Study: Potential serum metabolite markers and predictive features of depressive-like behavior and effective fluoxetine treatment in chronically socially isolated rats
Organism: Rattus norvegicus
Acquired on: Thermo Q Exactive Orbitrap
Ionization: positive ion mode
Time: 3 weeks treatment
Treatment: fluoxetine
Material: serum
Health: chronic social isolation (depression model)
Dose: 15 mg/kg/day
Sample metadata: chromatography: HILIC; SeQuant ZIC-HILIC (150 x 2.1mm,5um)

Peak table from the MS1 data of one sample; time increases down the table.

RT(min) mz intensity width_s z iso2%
0.11 64.0158 2.1e5 10 - -
0.22 105.0421 2.9e5 20 - -
0.22 83.0805 5.5e4 14 - -
0.29 146.9800 9.8e5 14 - -
0.29 67.0417 1.4e5 24 - -
0.29 343.3391 1.3e5 14 - -
0.29 371.3704 8.1e4 25 - -
0.29 367.3391 7.2e4 32 - -
0.29 83.0680 6.8e4 36 - -
0.29 83.0402 4.2e4 43 - -
0.47 104.1068 1.1e6 22 - -
0.47 61.0398 4.6e5 28 - -
0.47 74.0963 3.5e5 43 - -
0.47 105.0422 3.4e5 29 - -
0.47 64.0159 2.7e5 32 - -
0.47 67.0417 1.5e5 14 1 -
0.52 146.9801 7.7e5 21 - -
0.52 60.0809 3.5e4 36 - -
0.64 60.0446 4.0e5 18 - -
0.70 104.1068 5.5e5 14 - -
0.76 81.0474 3.9e4 43 - -
0.82 896.7682 1.5e5 17 - -
0.82 898.7823 1.1e5 23 - -
0.88 706.6102 1.5e6 10 1 -
0.88 664.4551 8.7e5 20 - -
0.88 872.7676 2.1e5 27 1 -
0.88 599.5024 1.3e5 20 - -
0.93 119.0854 1.3e6 13 - -
0.93 317.2104 1.3e6 10 1 -
0.93 319.2259 1.3e6 13 1 -
0.93 131.0854 1.1e6 13 - -
0.93 165.0907 9.2e5 13 - -
0.93 115.0541 8.8e5 13 - -
0.93 105.0698 8.4e5 10 - -
0.93 128.0619 8.2e5 10 - -
0.93 343.2260 7.5e5 10 - -
0.93 143.0854 7.0e5 10 - -
0.93 149.0959 6.8e5 10 - -
0.93 299.1999 6.7e5 10 - -
0.93 147.1166 6.3e5 10 - -
0.93 133.1010 6.1e5 10 - -
0.93 233.1531 6.0e5 10 - -
0.93 191.1428 6.0e5 10 - -
0.93 147.0802 6.0e5 10 - -
0.93 145.1010 5.8e5 13 - -
0.93 135.1166 5.6e5 13 - -
0.93 152.0704 5.5e5 17 - -
0.93 121.1010 5.4e5 13 - -
0.93 161.0959 5.4e5 10 - -
0.93 295.2261 5.0e5 20 - -
0.93 175.1479 4.7e5 10 - -
0.93 203.1063 4.5e5 10 - -
0.93 149.1323 4.5e5 13 - -
0.93 205.1220 4.4e5 17 - -
0.93 279.2313 4.3e5 10 - -
0.93 141.0696 4.3e5 10 - -
0.93 159.1166 4.2e5 10 - -
0.93 191.1063 3.9e5 10 - -
0.93 132.0806 3.7e5 13 - -
0.93 179.1064 3.6e5 17 - -
0.93 166.0416 3.5e5 13 - -
0.93 135.0802 3.5e5 13 - -
0.93 121.0646 3.4e5 10 - -
0.93 219.1376 3.2e5 10 - -
0.93 217.1219 3.1e5 17 - -
0.93 123.1166 2.9e5 17 - -
0.93 125.0152 2.9e5 17 - -
0.93 109.1010 2.8e5 10 - -
0.93 107.0854 2.7e5 10 - -
0.93 81.0698 2.7e5 10 - -
0.93 151.0751 2.5e5 10 - -
0.93 207.0568 2.1e5 17 - -
0.93 179.1427 2.1e5 10 - -
0.93 137.0959 1.8e5 17 - -
0.93 163.1114 1.4e5 13 - -
0.93 144.0806 1.3e5 23 - -
0.93 223.1324 1.3e5 17 - -
0.99 335.2208 1.6e6 10 1 -
0.99 351.2156 1.1e6 13 - -
0.99 183.1013 8.8e5 17 - -
0.99 333.2052 8.5e5 13 1 -
0.99 169.0856 7.0e5 13 - -
0.99 370.2578 6.6e5 13 - -
0.99 171.1488 5.6e5 20 - -
0.99 315.1947 5.5e5 10 - -
0.99 251.1636 5.0e5 10 - -
0.99 235.1687 4.2e5 13 - -
0.99 354.2625 4.1e5 17 - -
0.99 337.2363 3.8e5 10 - -
0.99 353.2313 3.8e5 17 - -
0.99 177.0908 3.5e5 13 - -
0.99 151.1115 3.4e5 13 - -
0.99 123.0802 3.4e5 13 - -
0.99 373.2000 2.9e5 10 - -
0.99 139.1116 2.8e5 20 - -
0.99 367.2105 2.6e5 13 - -
0.99 293.2104 2.2e5 17 - -
0.99 219.1740 2.1e5 13 - -
0.99 195.1376 2.1e5 10 - -
0.99 167.1064 1.9e5 23 - -
